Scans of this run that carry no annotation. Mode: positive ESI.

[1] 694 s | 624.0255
mz,intensity
477.9825,5
539.9999,11
622.0218,100

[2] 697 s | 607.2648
mz,intensity
277.1353,25
278.1389,5
309.1258,100
310.1299,17
321.1279,26
322.1327,6
547.2806,8
548.2815,7
605.2455,6
605.4219,15

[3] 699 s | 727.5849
mz,intensity
146.9831,27
184.0768,100
379.1972,12
542.5014,15
544.5153,37
545.5234,17
666.4960,20
668.5092,51
669.5176,23
727.5868,24

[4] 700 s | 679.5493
mz,intensity
184.0748,7
326.3114,20
327.3122,6
351.2539,5
520.5193,6
538.5276,100
538.5920,7
539.5292,38
540.5354,14
641.1979,6

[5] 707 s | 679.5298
mz,intensity
184.0678,6
326.2999,11
327.3003,6
329.1729,6
351.2454,6
538.5118,100
538.5794,6
539.5162,30
540.5226,12
641.1820,6

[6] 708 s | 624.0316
mz,intensity
477.9879,6
540.0043,13
558.0143,5
622.0281,100

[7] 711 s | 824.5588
mz,intensity
252.2679,57
262.2516,25
270.2787,29
286.0675,39
305.9745,21
350.2498,20
351.2451,17
494.2842,100
495.2870,27
566.5469,37

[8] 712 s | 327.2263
mz,intensity
101.0912,9
109.0981,11
157.1044,10
164.1452,17
189.0945,10
285.2751,22
297.1187,11
325.2104,10
325.2867,10
327.2255,100

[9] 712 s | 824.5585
mz,intensity
252.2670,70
264.2641,29
286.0646,46
305.9779,64
494.2846,100
495.2845,24
566.5425,46
567.5525,29
822.5854,26
824.5606,29

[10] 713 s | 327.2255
mz,intensity
78.9433,11
95.0853,15
103.0752,11
109.9278,11
151.9351,12
173.1504,11
198.0976,14
217.1390,12
285.2770,19
327.2253,100

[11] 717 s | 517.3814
mz,intensity
93.0670,12
137.0574,12
141.0131,14
176.0453,13
219.0389,12
241.1859,13
243.2989,12
333.1020,12
351.2622,16
517.3781,100

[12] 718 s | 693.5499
mz,intensity
280.2581,10
308.2898,12
326.3032,15
337.2476,10
355.2575,11
534.5193,13
550.5057,13
552.5321,100
553.5351,48
554.5360,19

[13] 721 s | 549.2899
mz,intensity
142.9400,21
193.1969,4
433.1993,4
434.2488,9
435.2593,8
436.2633,5
461.2390,4
521.2987,10
522.3046,6
549.2913,100

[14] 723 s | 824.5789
mz,intensity
252.2732,100
262.2555,25
264.3158,21
266.2876,26
270.2813,27
286.0732,38
305.9819,21
494.3001,68
495.2979,23
566.5619,38

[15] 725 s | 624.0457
mz,intensity
477.9983,6
540.0178,14
558.0273,5
622.0433,100

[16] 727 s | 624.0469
mz,intensity
478.0005,6
540.0181,11
622.0441,100

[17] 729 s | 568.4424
mz,intensity
105.0747,30
133.1048,35
145.1038,100
157.1036,37
159.1204,31
171.1197,34
173.1388,51
183.1210,36
197.1366,60
284.3009,56

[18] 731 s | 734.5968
mz,intensity
184.0783,89
264.2749,35
265.2591,18
282.2859,55
300.2954,31
536.5147,35
537.5223,20
554.5272,100
555.5319,35
572.5397,48

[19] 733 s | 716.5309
mz,intensity
184.0762,23
306.2827,100
307.2866,23
313.2788,20
327.2352,18
413.2655,10
574.5215,11
672.4974,9
675.3233,17
676.3297,11

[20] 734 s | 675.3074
mz,intensity
170.7932,8
184.0698,16
236.2339,9
245.0831,8
264.2638,11
321.2374,9
354.1776,10
538.5089,9
673.4291,10
675.3062,100

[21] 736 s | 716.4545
mz,intensity
184.0552,38
262.2268,15
263.2296,6
282.2499,19
306.2500,100
307.2528,28
313.2447,14
327.2015,7
534.4368,6
675.2566,8

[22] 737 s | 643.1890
mz,intensity
115.9437,1
213.8964,1
235.0090,1
253.0215,1
375.1079,1
376.1151,1
510.1109,1
511.1103,1
643.1886,100

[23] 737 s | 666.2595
mz,intensity
223.0162,37
279.0708,22
280.0719,20
433.0837,22
453.0459,20
509.1011,33
510.1083,30
565.1509,23
621.2119,100
622.2125,45

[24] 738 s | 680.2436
mz,intensity
223.0167,8
271.1630,7
279.0699,16
335.1225,9
453.0486,7
509.1021,21
510.1086,7
565.1570,11
621.2105,10
643.1878,100

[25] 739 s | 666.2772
mz,intensity
223.0222,28
279.0774,30
335.1299,29
433.0981,19
453.0666,23
509.1156,29
510.1158,15
565.1710,15
621.2264,100
622.2334,39

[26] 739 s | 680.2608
mz,intensity
223.0211,9
271.1674,9
279.0744,10
335.1323,6
453.0618,9
509.1149,26
565.1707,7
621.2252,13
622.2308,7
643.2052,100

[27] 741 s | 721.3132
mz,intensity
101.0598,26
184.0563,40
186.0645,11
282.2508,15
306.2573,31
307.2544,17
509.1367,15
667.1476,21
683.1719,100
684.1824,26

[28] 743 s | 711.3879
mz,intensity
201.1611,12
262.2419,13
306.2594,13
321.2254,18
365.1901,100
366.1931,36
369.1854,58
370.1870,15
400.1853,12
413.2507,13

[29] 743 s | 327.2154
mz,intensity
98.9587,9
139.1069,7
171.0818,8
217.1101,7
220.8573,10
226.8335,7
244.1594,7
284.2811,8
325.1884,10
327.2169,100

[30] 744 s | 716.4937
mz,intensity
184.0659,12
262.2433,8
282.2672,8
306.2658,100
307.2703,24
313.2603,8
376.1743,7
572.2557,8
590.2646,7
714.3909,6

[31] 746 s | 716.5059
mz,intensity
184.0692,21
262.2453,9
282.2752,10
306.2715,100
307.2761,25
313.2639,7
328.2293,5
329.1957,5
376.1848,12
714.4111,5

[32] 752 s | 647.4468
mz,intensity
213.9290,17
236.9443,18
262.2441,15
264.2649,100
282.2742,42
291.1068,27
441.2833,16
442.2978,19
644.5900,23
647.4472,71

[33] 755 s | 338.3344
mz,intensity
109.0982,9
128.1051,9
129.1127,9
135.1155,9
142.1371,11
163.1515,9
219.1067,9
261.1447,9
336.2176,10
338.3334,100

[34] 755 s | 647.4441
mz,intensity
189.1586,14
252.2611,14
254.9583,13
264.2639,64
282.2722,19
349.2401,13
441.2808,60
644.5754,14
645.5830,19
647.4398,100

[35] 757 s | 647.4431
mz,intensity
156.9878,17
252.2643,17
264.2620,100
265.2688,39
283.2747,17
347.1709,26
441.2829,20
644.5903,19
645.5869,16
647.4451,73

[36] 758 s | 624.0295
mz,intensity
477.9854,5
540.0012,14
558.0125,5
622.0256,100

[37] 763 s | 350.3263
mz,intensity
107.0798,7
109.0975,7
112.0690,13
124.9945,7
149.1260,11
184.0659,7
192.1031,7
201.1538,7
241.1440,8
350.3283,100

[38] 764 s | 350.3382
mz,intensity
112.0430,12
136.0779,12
147.1179,11
149.0239,12
222.2302,16
223.1378,11
229.1610,15
269.2431,12
287.2449,13
350.3380,100

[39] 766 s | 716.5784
mz,intensity
252.2709,30
253.2749,9
264.2727,100
265.2755,30
282.2840,23
306.2831,30
307.2872,15
518.5049,21
519.5033,10
536.5128,14

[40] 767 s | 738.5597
mz,intensity
191.1543,8
306.2883,9
409.2568,7
415.2365,7
433.2383,13
434.2462,12
445.3107,8
526.3384,7
660.5769,8
738.5590,100

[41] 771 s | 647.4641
mz,intensity
255.0398,12
264.2713,60
265.2814,16
275.1472,12
347.1843,12
360.2489,12
392.3500,11
613.6449,11
644.5803,10
647.4636,100

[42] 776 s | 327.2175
mz,intensity
165.1073,12
181.1003,8
210.8740,17
215.8785,9
217.8715,15
230.8590,9
256.2632,8
325.2023,19
325.2598,13
327.2165,100

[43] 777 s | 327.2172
mz,intensity
115.9620,10
186.2168,10
207.1376,9
220.8573,8
222.8533,10
245.1435,10
256.8766,11
270.1566,11
325.2002,17
327.2170,100

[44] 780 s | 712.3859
mz,intensity
161.1261,11
248.1589,11
363.1909,17
364.1962,12
380.1579,11
398.1744,12
588.2587,12
590.2784,10
694.3747,42
712.3842,100

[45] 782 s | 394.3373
mz,intensity
132.9921,1
134.0934,15
135.0966,1
167.0338,1
281.2189,1
303.2166,1
323.2540,3
324.2592,2
349.2257,1
394.3371,100

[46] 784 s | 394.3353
mz,intensity
106.0615,1
134.0923,15
135.0957,2
322.2422,2
323.2502,4
324.2567,1
394.3350,100

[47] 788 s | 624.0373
mz,intensity
393.9717,4
475.9946,5
477.9906,8
540.0087,15
558.0174,5
622.0319,100

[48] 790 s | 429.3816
mz,intensity
107.0516,16
149.1330,20
163.1174,32
165.0950,100
173.1013,16
177.0928,34
191.1127,18
427.3124,15
427.3524,15
429.3793,17

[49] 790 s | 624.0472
mz,intensity
393.9807,4
477.9994,6
540.0186,12
558.0280,6
622.0438,100

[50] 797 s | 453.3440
mz,intensity
167.1548,9
175.1192,11
187.0427,100
188.0465,20
250.1391,8
269.0935,8
333.3572,9
376.2964,8
413.1607,8
453.3500,9

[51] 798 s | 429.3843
mz,intensity
137.0992,17
149.0992,41
163.1154,48
165.0954,100
175.1162,30
177.0939,69
191.1135,20
205.1284,50
303.2437,22
429.3845,38

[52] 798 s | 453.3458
mz,intensity
55.9312,7
97.1059,10
154.1791,8
169.0544,6
187.0406,100
188.0450,14
236.9994,9
265.2566,7
381.1322,6
453.3451,15

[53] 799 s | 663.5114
mz,intensity
165.1078,20
352.2955,20
359.2693,16
404.2589,15
421.2739,38
494.0874,16
576.4658,26
577.4625,22
645.4952,23
663.5079,100

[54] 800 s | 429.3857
mz,intensity
163.1178,19
165.0571,15
165.0955,100
177.0945,31
191.1110,31
205.1288,22
215.1551,14
219.1449,22
275.2005,11
429.3863,14

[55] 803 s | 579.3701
mz,intensity
109.1049,21
240.2646,15
263.2448,21
267.2039,12
298.9845,13
311.1704,12
395.2997,12
454.3055,13
576.5185,13
579.3712,100

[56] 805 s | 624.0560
mz,intensity
393.9823,5
476.0114,5
478.0072,7
540.0245,13
558.0391,4
622.0515,100

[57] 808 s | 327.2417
mz,intensity
210.8901,10
215.8987,11
217.8904,7
220.8781,12
233.9096,7
243.8917,10
253.9137,13
263.8967,8
325.2258,12
327.2409,100

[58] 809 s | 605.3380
mz,intensity
206.1786,21
215.1520,51
216.1550,26
279.1251,100
280.1313,22
335.1892,34
336.1903,23
399.1596,25
603.4299,30
605.3381,30

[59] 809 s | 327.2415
mz,intensity
186.2260,13
202.8708,13
210.8946,15
215.8949,14
233.9065,11
243.8952,12
261.9071,13
263.9012,14
325.2272,20
327.2437,100

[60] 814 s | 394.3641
mz,intensity
116.9802,17
147.1211,15
153.0249,17
163.0022,19
173.0207,30
174.9942,18
179.0490,15
189.0132,27
191.0108,22
394.3651,100

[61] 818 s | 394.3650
mz,intensity
90.9822,12
121.1093,12
156.9894,13
167.0385,14
173.0210,17
175.0003,12
191.0141,13
195.0740,18
307.0473,13
394.3658,100

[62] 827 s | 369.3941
mz,intensity
105.0806,34
107.0988,37
119.0999,49
135.1324,60
147.1348,100
149.1467,41
159.1340,37
161.1508,55
175.1696,36
369.3916,82

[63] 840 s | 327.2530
mz,intensity
192.8870,17
215.9018,35
217.9012,20
228.9101,14
233.9155,27
238.8965,14
243.9017,19
251.9307,14
325.2364,17
327.2526,100

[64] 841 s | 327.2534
mz,intensity
158.9752,13
192.8860,13
210.9036,13
221.8875,17
230.8807,12
233.9155,16
235.9107,13
243.8991,33
261.9138,14
327.2549,100

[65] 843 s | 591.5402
mz,intensity
293.2316,12
295.2475,27
319.2953,11
323.2780,11
324.2721,11
330.8703,8
422.2764,8
589.4451,14
589.5109,15
591.5383,100

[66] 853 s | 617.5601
mz,intensity
121.0764,13
319.2856,17
321.2688,38
323.2803,27
333.2704,25
394.0025,19
456.0298,18
540.0499,39
558.0544,19
617.5628,100

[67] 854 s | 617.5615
mz,intensity
287.9741,15
321.2663,71
322.3263,12
323.2753,18
390.2099,12
456.0077,13
540.0514,25
558.0560,14
560.5684,13
617.5627,100

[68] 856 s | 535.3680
mz,intensity
228.1250,11
252.2913,24
264.2899,100
265.2957,10
282.2998,16
318.8218,13
381.8373,15
426.8408,14
520.5480,12
535.3709,42

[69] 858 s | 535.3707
mz,intensity
95.0756,5
252.2861,17
256.2861,7
264.2919,100
265.2943,8
282.3047,14
283.3090,6
336.8315,6
520.5434,7
535.3718,31

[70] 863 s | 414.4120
mz,intensity
96.1042,9
135.0931,11
165.1418,8
172.1353,10
229.2062,9
230.1853,9
328.2564,11
338.8645,9
399.3813,10
414.4109,100

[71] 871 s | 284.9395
mz,intensity
192.8931,68
194.8914,35
202.8883,49
210.9042,100
212.9051,51
215.9100,49
220.8904,52
228.9142,67
230.9093,42
233.9225,66

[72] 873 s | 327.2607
mz,intensity
210.9072,21
215.9081,37
222.8854,16
230.9114,19
233.9245,21
235.9223,21
245.9087,16
261.9207,19
325.2472,40
327.2617,100

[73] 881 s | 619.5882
mz,intensity
323.2847,40
394.0099,20
416.0142,13
434.0211,14
456.0344,22
476.0426,20
478.0377,28
540.0589,58
558.0726,36
619.5859,100

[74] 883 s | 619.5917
mz,intensity
247.2340,5
290.9593,5
323.2893,40
324.2964,12
414.0282,6
416.0197,6
476.0441,8
540.0656,29
558.0723,8
619.5913,100

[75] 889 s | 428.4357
mz,intensity
130.1734,11
141.9949,9
152.9798,10
161.0295,10
187.0351,9
252.2932,9
267.1208,12
408.3326,10
426.1080,12
428.4366,100

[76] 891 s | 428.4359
mz,intensity
90.8800,10
118.9955,8
139.1219,9
143.0342,8
197.0850,10
293.2436,8
317.2517,10
355.1546,9
373.8214,9
428.4357,100

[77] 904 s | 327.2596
mz,intensity
192.8938,12
215.9097,27
217.9075,16
220.8884,14
235.9192,13
238.9001,11
243.9072,13
261.9207,13
325.2422,19
327.2585,100

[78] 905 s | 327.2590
mz,intensity
118.9796,18
192.8891,23
204.8851,24
210.9046,16
215.9111,31
233.9241,22
234.9234,17
240.8860,18
325.2424,29
327.2593,100

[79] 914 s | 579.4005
mz,intensity
139.0481,14
170.0761,15
213.0842,14
225.1175,16
302.2883,20
394.7198,16
443.2666,18
453.1733,15
533.3863,16
579.3993,100

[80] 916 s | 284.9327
mz,intensity
115.9737,69
192.8892,84
210.9004,100
212.8965,47
215.9062,94
220.8873,46
228.9139,45
230.8930,36
233.9201,51
238.9000,33

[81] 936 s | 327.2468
mz,intensity
115.9711,30
118.9735,16
192.8826,26
210.8996,17
217.8960,22
228.9044,20
233.9118,32
235.9077,17
261.9099,17
327.2464,100

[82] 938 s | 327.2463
mz,intensity
210.8927,20
215.8994,25
220.8788,16
233.9150,32
234.9142,15
235.9087,15
238.8883,19
243.8963,14
325.2383,17
327.2452,100

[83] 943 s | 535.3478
mz,intensity
155.0343,14
163.0024,15
218.9947,13
309.8235,13
336.8233,15
397.8297,13
408.8080,19
426.8208,28
471.8154,19
535.3492,100

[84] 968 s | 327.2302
mz,intensity
139.1329,9
158.9651,10
174.1170,8
215.8866,8
235.9074,9
237.1894,8
287.2019,9
309.1764,11
325.2151,12
327.2296,100

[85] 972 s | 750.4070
mz,intensity
709.3817,100
710.3839,52
711.3803,60
712.3829,18

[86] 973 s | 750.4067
mz,intensity
693.3469,4
709.3800,100
710.3854,48
711.3805,49
712.3831,17

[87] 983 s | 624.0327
mz,intensity
477.9877,6
540.0052,12
558.0153,4
622.0290,100

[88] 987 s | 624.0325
mz,intensity
477.9872,4
540.0049,10
622.0289,100

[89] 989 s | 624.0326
mz,intensity
477.9879,5
540.0046,11
622.0291,100

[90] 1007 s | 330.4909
mz,intensity
128.8727,25
172.8608,60
190.8719,100
200.8675,25
208.8829,59
218.8660,19
226.8932,52
236.8776,20
246.8636,35
264.8710,37

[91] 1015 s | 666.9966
mz,intensity
351.9569,7
354.2193,6
475.9995,6
522.0217,6
524.8139,5
539.9996,11
558.0173,5
622.0281,100
622.1296,5
623.0344,27

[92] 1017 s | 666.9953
mz,intensity
77.9685,4
302.8282,4
519.7670,5
540.0021,14
558.0071,7
582.0102,5
602.0169,9
622.0253,100
623.0283,17
624.0297,5

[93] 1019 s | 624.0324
mz,intensity
477.9881,4
540.0048,11
558.0149,4
622.0291,100

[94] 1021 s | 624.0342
mz,intensity
477.9891,5
540.0067,13
558.0174,4
622.0313,100

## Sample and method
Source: Homo sapiens
MS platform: maXis
Preparation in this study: C18 reversed-phase LC-MS/MS, positive polarity, maXis instrument.
Sample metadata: method: C18 LC-MS/MS, positive mode, maXis; material: stool; clinical group: inflammatory bowel disease
Title: IBD Biobank Stool Samples - C18-LC-MS/MS Positive Polarity
Accession: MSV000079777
